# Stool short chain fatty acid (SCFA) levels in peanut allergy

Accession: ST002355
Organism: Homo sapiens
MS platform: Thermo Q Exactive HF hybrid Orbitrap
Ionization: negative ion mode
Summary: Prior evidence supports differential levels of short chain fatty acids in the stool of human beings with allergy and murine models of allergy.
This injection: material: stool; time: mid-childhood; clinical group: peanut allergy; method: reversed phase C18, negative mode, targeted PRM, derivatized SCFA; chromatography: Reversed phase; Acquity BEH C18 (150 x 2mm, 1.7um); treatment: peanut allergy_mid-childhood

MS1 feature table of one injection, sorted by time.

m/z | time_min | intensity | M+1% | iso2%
350.8587 | 4.10 | 4.6e4 | - | -
367.9070 | 4.10 | 3.6e4 | - | -
197.9227 | 4.10 | 3.4e4 | - | -
271.9247 | 4.11 | 3.7e4 | - | -
301.9186 | 4.11 | 4.3e4 | - | -
257.9139 | 4.12 | 9.0e4 | - | -
396.8917 | 4.12 | 6.5e4 | - | -
392.8468 | 4.12 | 3.2e4 | - | -
285.9089 | 4.12 | 3.8e5 | - | -
209.9266 | 4.12 | 1.6e5 | - | -
343.9065 | 4.12 | 6.9e4 | - | -
253.9553 | 4.12 | 6.8e4 | - | -
250.8877 | 4.12 | 4.5e4 | - | -
297.9011 | 4.12 | 4.5e4 | - | -
325.9015 | 4.12 | 4.1e4 | - | -
352.8724 | 4.12 | 3.8e4 | - | -
427.8590 | 4.12 | 3.8e4 | - | -
265.8512 | 4.12 | 3.5e4 | - | -
337.8895 | 4.12 | 3.4e4 | - | -
215.0097 | 4.12 | 9.6e4 | - | -
181.9314 | 4.12 | 3.7e4 | - | -
239.9031 | 4.13 | 1.3e5 | - | -
205.8394 | 4.13 | 1.3e5 | - | -
207.8365 | 4.13 | 1.2e5 | - | -
252.9165 | 4.13 | 6.4e4 | - | -
390.8750 | 4.13 | 5.3e4 | - | -
281.9503 | 4.13 | 3.4e5 | - | -
232.0034 | 4.13 | 1.9e5 | - | -
331.9329 | 4.13 | 6.8e4 | - | -
291.8840 | 4.13 | 5.3e4 | - | -
375.8784 | 4.13 | 4.1e4 | - | -
349.9379 | 4.14 | 7.7e4 | - | -
235.9442 | 4.14 | 7.1e4 | - | -
241.8826 | 4.14 | 7.0e4 | - | -
359.8716 | 4.14 | 5.7e4 | - | -
275.9189 | 4.14 | 2.8e5 | - | -
236.9265 | 4.14 | 6.7e4 | - | -
421.8841 | 4.14 | 6.2e4 | - | -
335.8914 | 4.14 | 5.0e4 | - | -
224.9213 | 4.15 | 3.5e4 | - | -
186.9290 | 4.15 | 4.5e4 | - | -
488.8293 | 4.16 | 4.4e4 | - | -
265.8902 | 4.16 | 4.1e4 | - | -
371.9014 | 4.16 | 2.8e5 | - | -
266.9241 | 4.16 | 4.9e4 | - | -
226.9179 | 4.16 | 4.6e4 | - | -
209.8335 | 4.16 | 4.2e4 | - | -
353.8965 | 4.17 | 1.6e5 | - | -
439.8891 | 4.17 | 6.8e4 | - | -
309.8704 | 4.17 | 3.6e4 | - | -
361.8727 | 4.20 | 3.7e4 | - | -
215.0096 | 4.21 | 6.4e4 | - | -
191.9458 | 4.22 | 8.2e4 | - | -
234.9118 | 4.25 | 3.7e4 | - | -
205.9356 | 4.27 | 1.0e5 | - | -
199.8993 | 4.27 | 3.3e4 | - | -
232.9148 | 4.28 | 1.0e5 | - | -
365.8838 | 4.29 | 1.2e5 | - | -
238.9317 | 4.31 | 8.0e4 | - | -
197.9629 | 4.31 | 7.3e4 | - | -
215.0097 | 4.31 | 5.7e4 | - | -
178.9772 | 4.31 | 1.1e5 | - | -
205.8394 | 4.34 | 8.8e4 | - | -
215.0096 | 4.35 | 7.7e4 | - | -
191.9458 | 4.36 | 9.4e4 | - | -
238.9316 | 4.36 | 8.5e4 | - | -
171.0268 | 4.36 | 3.6e4 | - | -
158.9778 | 4.36 | 9.4e4 | - | -
218.9822 | 4.37 | 5.5e4 | - | -
433.8715 | 4.38 | 4.9e4 | - | -
233.9468 | 4.39 | 5.5e4 | - | -
157.0111 | 4.43 | 1.9e5 | - | -
224.9992 | 4.46 | 4.8e4 | - | -
248.9001 | 4.48 | 3.5e4 | - | -
205.9356 | 4.49 | 7.8e4 | - | -
154.9954 | 4.49 | 3.5e4 | - | -
158.9778 | 4.51 | 9.5e4 | - | -
180.9230 | 4.52 | 7.1e4 | - | -
215.0097 | 4.52 | 5.1e4 | - | -
205.9356 | 4.52 | 7.9e4 | - | -
180.9230 | 4.56 | 7.2e4 | - | -
215.0097 | 4.56 | 3.8e4 | - | -
215.0096 | 4.60 | 5.9e4 | - | -
178.9772 | 4.62 | 9.8e4 | - | -
180.9230 | 4.62 | 6.4e4 | - | -
205.9356 | 4.68 | 6.8e4 | - | -
158.9777 | 4.71 | 8.6e4 | - | -
215.0096 | 4.71 | 4.2e4 | - | -
210.0517 | 4.74 | 6.4e4 | - | -
205.9356 | 4.79 | 7.2e4 | - | -
194.9239 | 4.83 | 8.4e4 | 6 | -
205.9356 | 4.86 | 6.7e4 | - | -
180.9230 | 4.86 | 6.2e4 | - | -
215.0096 | 4.86 | 4.1e4 | - | -
205.9356 | 4.89 | 6.8e4 | - | -
197.9628 | 4.90 | 6.6e4 | - | -
180.9230 | 4.95 | 5.7e4 | - | -
205.9356 | 4.95 | 6.3e4 | - | -
191.9458 | 4.97 | 9.4e4 | - | -
158.9778 | 4.99 | 9.5e4 | - | -
